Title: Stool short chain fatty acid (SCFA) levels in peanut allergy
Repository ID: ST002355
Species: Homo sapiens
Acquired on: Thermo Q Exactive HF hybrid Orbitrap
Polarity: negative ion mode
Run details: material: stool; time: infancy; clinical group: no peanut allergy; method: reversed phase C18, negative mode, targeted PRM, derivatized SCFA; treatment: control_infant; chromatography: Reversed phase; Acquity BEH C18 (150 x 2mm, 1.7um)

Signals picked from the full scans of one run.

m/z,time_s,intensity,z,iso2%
364.077,336,7.4e3,-,-
428.092,336,5.9e3,-,-
353.988,336,5.5e3,-,-
236.067,336,5.4e3,-,-
152.046,336,5.3e3,-,-
476.926,336,4.1e3,-,-
336.024,337,9.3e3,-,-
478.007,337,6.7e3,-,-
408.939,337,6.3e3,-,-
371.992,337,5.5e3,-,-
417.925,337,5.3e3,-,-
267.848,337,4.9e3,-,-
155.931,337,4.7e3,-,-
261.892,337,4.5e3,-,-
471.990,337,4.1e3,-,-
464.972,337,1.3e4,-,-
332.003,337,1.1e4,-,-
404.003,337,1.1e4,-,-
350.980,337,9.0e3,-,-
150.946,337,6.4e3,-,-
383.024,337,6.1e3,-,-
348.954,337,5.8e3,-,-
154.973,337,1.3e4,-,-
265.851,337,8.0e3,-,-
274.045,337,5.7e3,-,-
222.899,337,5.2e3,-,-
385.874,337,4.2e3,-,-
286.912,338,6.6e3,-,-
489.015,338,5.3e3,-,-
420.860,338,5.1e3,-,-
183.913,338,4.8e3,-,-
411.855,338,4.5e3,-,-
187.014,338,5.7e3,-,-
193.926,338,4.5e3,-,-
269.914,338,4.2e3,-,-
429.033,338,6.2e3,-,-
295.105,338,5.0e3,-,-
287.913,338,4.2e3,-,-
367.111,338,5.3e3,-,-
263.890,338,4.0e3,-,-
